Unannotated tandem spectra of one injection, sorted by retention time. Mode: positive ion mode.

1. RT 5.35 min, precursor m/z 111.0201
#MZ,Int.
54.012,329
57.963,411
69.045,1000
70.065,737

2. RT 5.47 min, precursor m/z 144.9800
#MZ,Int.
62.930,190
103.956,127
121.966,1000
122.970,13
144.982,57

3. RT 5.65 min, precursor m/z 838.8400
#MZ,Int.
69.905,23
90.977,362
91.913,46
158.964,406
226.952,1000
294.938,38
362.928,155
406.042,36
430.915,42
450.241,29

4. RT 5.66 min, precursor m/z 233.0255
#MZ,Int.
87.977,480
104.008,1000
105.004,115
147.015,296
174.128,80
214.827,65
227.761,58

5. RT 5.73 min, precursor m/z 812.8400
#MZ,Int.
59.050,55
64.978,621
90.976,68
91.909,51
114.143,53
135.822,56
142.951,55
158.964,68
200.952,1000
252.813,67
336.927,105
338.008,69
347.059,70
464.079,69
770.484,80
792.420,74

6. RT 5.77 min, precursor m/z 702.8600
#MZ,Int.
90.977,486
158.964,530
200.992,14
226.952,1000
341.185,17
362.925,99
430.910,19

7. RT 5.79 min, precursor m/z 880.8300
#MZ,Int.
50.013,21
64.978,425
77.001,26
90.977,58
91.910,41
91.915,27
158.965,30
200.952,1000
226.953,37
336.927,257
404.916,34
516.747,27

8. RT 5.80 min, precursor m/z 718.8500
#MZ,Int.
64.978,501
90.977,193
106.965,62
157.120,43
158.965,162
174.953,1000
200.952,405
226.952,98
242.942,145
310.928,324
378.916,240
437.802,47
640.117,51

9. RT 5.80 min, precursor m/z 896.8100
#MZ,Int.
53.052,55
64.978,272
72.945,65
90.977,417
148.954,431
158.964,134
165.835,77
200.951,128
216.941,1000
226.952,350
352.918,157
362.296,92
370.098,88

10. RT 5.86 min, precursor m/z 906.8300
#MZ,Int.
90.977,615
152.178,55
158.964,468
226.952,1000
342.063,71
362.927,93
405.247,62
638.253,69

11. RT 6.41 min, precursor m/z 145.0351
#MZ,Int.
60.987,11
62.929,58
78.997,22
84.960,125
97.008,70
102.970,18
103.956,43
104.009,31
121.966,365
122.019,1000
123.023,13
145.035,25

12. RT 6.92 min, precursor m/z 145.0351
#MZ,Int.
62.929,20
72.081,10
84.960,432
85.963,18
97.008,60
102.970,58
104.009,35
121.966,124
122.019,1000
126.955,35
145.035,21

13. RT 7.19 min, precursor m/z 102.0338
#MZ,Int.
56.965,203
57.070,15
60.045,37
60.958,27
60.987,11
61.040,11
71.952,145
74.060,42
78.997,18
79.018,15
84.960,1000
97.008,129

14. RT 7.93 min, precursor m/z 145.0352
#MZ,Int.
84.960,614
85.964,20
97.008,55
100.112,14
102.971,87
104.009,16
110.045,11
120.981,26
121.966,139
122.019,1000
123.024,13
126.956,18

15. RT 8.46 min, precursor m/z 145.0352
#MZ,Int.
56.965,12
62.930,11
84.960,636
85.963,23
97.008,74
100.112,13
102.970,81
103.956,11
104.009,28
121.966,142
122.019,1000
126.955,15

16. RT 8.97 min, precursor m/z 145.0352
#MZ,Int.
84.960,632
85.963,25
97.008,48
99.879,13
100.112,24
102.970,104
103.955,14
104.009,15
108.078,12
118.066,12
120.981,22
121.966,147
122.019,1000
126.955,28
145.034,12

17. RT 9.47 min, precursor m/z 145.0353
#MZ,Int.
56.965,15
62.929,17
71.952,11
84.960,522
85.963,24
97.008,60
99.136,10
100.112,17
102.971,104
120.024,14
120.981,26
121.966,125
122.019,1000
126.956,17
145.035,19

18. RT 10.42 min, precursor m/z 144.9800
#MZ,Int.
62.929,187
80.940,11
100.112,12
103.956,121
121.966,1000
122.970,13
144.982,53

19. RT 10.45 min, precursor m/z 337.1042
#MZ,Int.
64.978,132
71.980,17
80.948,39
90.977,39
181.225,19
206.067,18
215.276,19
226.809,21
241.751,21
267.829,25
337.106,1000

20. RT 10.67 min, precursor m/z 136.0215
#MZ,Int.
70.942,18
91.054,24
94.065,24
96.990,15
107.086,28
111.969,31
136.022,1000

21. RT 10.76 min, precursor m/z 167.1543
#MZ,Int.
55.958,29
84.946,177
102.956,251
116.972,178
125.964,44
125.972,283
126.067,86
126.956,40
144.968,34
149.024,189
150.066,73
161.946,39
167.154,1000

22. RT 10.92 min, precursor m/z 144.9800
#MZ,Int.
62.929,199
103.956,130
121.966,1000
122.970,15
131.962,13
144.982,50

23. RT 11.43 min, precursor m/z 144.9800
#MZ,Int.
62.930,179
103.956,132
120.965,42
121.966,1000
144.982,56

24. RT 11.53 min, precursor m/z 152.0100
#MZ,Int.
78.999,58
88.004,1000
89.002,174
91.009,11
97.010,398
98.007,97
100.014,127
111.020,182
111.054,10
112.018,43
115.964,208
116.972,23
117.960,22
133.975,116
138.980,69
140.976,11

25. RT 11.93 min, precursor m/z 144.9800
#MZ,Int.
62.929,193
103.956,123
121.966,1000
122.970,11
144.982,66

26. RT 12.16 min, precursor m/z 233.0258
#MZ,Int.
54.028,39
58.942,43
87.977,417
91.911,99
104.008,1000
147.014,312
174.129,64
208.985,55

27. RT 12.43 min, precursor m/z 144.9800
#MZ,Int.
62.929,184
103.956,117
121.966,1000
122.970,13
144.982,64

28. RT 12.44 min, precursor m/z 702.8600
#MZ,Int.
90.977,550
95.126,33
126.908,33
158.964,646
165.849,27
225.087,33
226.930,34
226.952,1000
243.245,30
279.320,34
347.813,39
362.927,127
522.794,33
546.803,33

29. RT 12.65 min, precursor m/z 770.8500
#MZ,Int.
83.865,42
90.977,574
140.157,47
158.964,564
183.996,56
193.161,48
226.952,1000
280.123,52
362.928,103

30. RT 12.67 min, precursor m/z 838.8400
#MZ,Int.
90.977,342
158.964,547
184.865,63
226.952,1000
298.989,57
362.926,129
420.927,59
495.851,70
644.594,77

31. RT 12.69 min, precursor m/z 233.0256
#MZ,Int.
87.977,456
104.008,1000
105.004,117
147.014,229
216.897,64

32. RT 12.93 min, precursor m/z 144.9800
#MZ,Int.
62.930,179
103.956,126
121.966,1000
122.970,12
144.982,59

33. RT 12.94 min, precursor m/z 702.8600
#MZ,Int.
90.977,535
158.964,609
170.878,23
187.792,29
191.826,27
213.862,31
226.952,1000
294.938,47
301.238,28
327.123,32
362.928,61
559.562,27
684.221,28

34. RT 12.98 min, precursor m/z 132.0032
#MZ,Int.
88.004,1000
89.002,346
90.977,945
91.054,102
97.010,456
97.037,46
98.007,119
102.957,56
115.964,225

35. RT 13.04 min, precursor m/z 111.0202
#MZ,Int.
69.045,1000
70.066,464
78.062,163
83.061,281

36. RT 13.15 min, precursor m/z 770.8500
#MZ,Int.
66.083,47
90.977,531
122.955,47
129.879,55
132.959,51
158.964,752
226.952,1000
226.973,62
294.938,53
362.928,109
367.881,48
460.928,48

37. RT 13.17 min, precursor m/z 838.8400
#MZ,Int.
88.078,52
90.977,568
158.964,598
226.952,1000
362.926,97
364.354,64
404.331,53
430.466,60
435.341,60
650.122,73
813.367,57

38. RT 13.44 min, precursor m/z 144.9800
#MZ,Int.
62.930,185
103.956,125
121.966,1000
122.970,13
144.982,65

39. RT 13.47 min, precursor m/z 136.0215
#MZ,Int.
51.996,28
94.065,120
136.022,1000

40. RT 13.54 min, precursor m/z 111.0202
#MZ,Int.
69.045,1000
70.029,212
70.066,899
83.061,269

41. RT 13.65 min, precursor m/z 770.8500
#MZ,Int.
53.999,20
90.977,577
98.056,26
158.965,561
226.952,1000
294.941,40
343.269,33
362.927,127
486.501,29
512.837,32
579.859,29

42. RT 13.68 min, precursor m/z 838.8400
#MZ,Int.
77.064,30
90.977,505
91.914,45
152.854,28
158.964,536
226.952,1000
362.926,194
430.913,52
463.987,34
487.367,33
620.030,35
667.161,34
684.126,38

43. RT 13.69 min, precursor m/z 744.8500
#MZ,Int.
64.978,416
88.044,71
90.895,84
99.118,77
200.952,1000
336.928,334
359.319,88
365.888,75
486.306,81
504.060,80
511.714,76

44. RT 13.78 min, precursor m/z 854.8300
#MZ,Int.
64.978,285
90.977,53
174.953,1000
200.858,39
200.952,398
226.952,57
236.147,41
242.941,191
310.928,419
378.917,219
428.314,42
446.903,54

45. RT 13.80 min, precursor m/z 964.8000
#MZ,Int.
57.984,47
64.978,132
81.012,54
88.089,53
90.977,229
148.954,284
157.179,59
158.965,132
200.953,100
216.942,1000
226.952,88
352.918,250
531.182,73

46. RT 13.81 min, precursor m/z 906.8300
#MZ,Int.
90.977,375
136.925,21
158.964,473
196.214,22
202.246,23
217.751,24
226.952,1000
294.939,41
362.928,113
404.300,28
430.916,91
640.574,27

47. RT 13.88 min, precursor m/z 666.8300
#MZ,Int.
64.978,694
74.005,45
94.974,60
120.058,52
200.953,1000
216.922,57
255.255,56
311.294,452
336.929,106
401.150,65

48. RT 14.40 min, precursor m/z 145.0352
#MZ,Int.
62.930,68
78.997,15
84.960,130
85.963,11
97.008,74
102.970,27
103.956,48
104.009,28
121.966,400
122.019,1000
145.035,17

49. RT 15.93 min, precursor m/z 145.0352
#MZ,Int.
62.929,14
78.997,13
84.960,552
85.963,40
89.033,10
97.008,73
102.970,101
104.009,20
116.997,10
120.981,20
121.966,116
122.019,1000
128.019,12

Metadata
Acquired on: Q Exactive
Sample: run type: blank
Data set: ONR Primary - Rat - fecal
Repository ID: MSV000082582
